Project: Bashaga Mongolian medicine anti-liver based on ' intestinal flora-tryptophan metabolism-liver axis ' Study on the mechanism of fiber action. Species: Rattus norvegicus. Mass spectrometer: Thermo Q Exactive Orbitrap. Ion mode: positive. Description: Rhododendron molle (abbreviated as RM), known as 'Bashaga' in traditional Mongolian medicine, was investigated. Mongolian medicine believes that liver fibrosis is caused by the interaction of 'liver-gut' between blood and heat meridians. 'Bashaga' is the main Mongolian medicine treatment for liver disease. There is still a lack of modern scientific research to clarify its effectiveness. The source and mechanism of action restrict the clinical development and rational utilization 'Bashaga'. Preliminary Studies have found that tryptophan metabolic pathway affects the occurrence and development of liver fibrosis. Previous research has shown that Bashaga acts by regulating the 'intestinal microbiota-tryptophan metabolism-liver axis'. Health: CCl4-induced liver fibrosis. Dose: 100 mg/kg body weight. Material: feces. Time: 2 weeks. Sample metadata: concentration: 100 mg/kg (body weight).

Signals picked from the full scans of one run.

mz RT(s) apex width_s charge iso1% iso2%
141.959 4 7.6e7 25 - - -
159.969 4 3.7e7 25 1 3 -
182.985 4 1.6e7 15 - - -
139.963 4 4.8e6 25 - - -
276.897 4 3.6e6 17 - - -
128.951 37 3.8e6 15 - - -
159.969 63 2.4e7 34 - - -
218.984 71 4.7e7 10 1 24 28
129.020 71 2.2e7 11 1 10 11
200.973 71 1.5e7 10 1 21 24
216.951 71 9.5e6 10 1 14 13
123.041 71 5.3e6 10 1 10 9
143.997 71 4.1e6 8 - - -
128.019 73 2.1e8 10 1 3 15
110.009 73 1.3e8 10 1 3 14
151.035 73 3.2e7 10 1 5 15
129.020 73 2.8e7 8 1 8 8
241.999 73 2.4e7 10 1 24 25
111.010 73 1.7e7 10 1 6 3
146.030 73 1.6e7 10 1 3 16
105.004 73 1.4e7 8 1 14 19
100.025 73 1.4e7 10 1 2 25
125.986 73 1.3e7 10 1 3 -
232.923 73 1.2e7 10 1 14 11
255.939 73 7.7e6 10 1 13 13
234.961 73 5.4e6 10 - - -
250.933 73 4.4e6 10 1 16 11
273.949 73 4.0e6 10 1 22 15
223.989 73 3.9e6 10 - - -
152.036 73 3.5e6 10 - - -
102.971 73 3.0e6 8 - - -
118.035 73 2.9e6 10 1 14 22
132.998 73 2.7e6 10 1 14 15
126.103 75 2.9e6 8 - - -
147.113 77 2.6e7 9 1 7 -
130.086 77 1.6e7 11 1 6 -
189.160 80 3.3e7 9 1 9 -
188.176 82 4.4e6 11 - - -
209.129 82 2.9e6 7 1 13 -
269.161 86 4.3e6 13 1 12 -
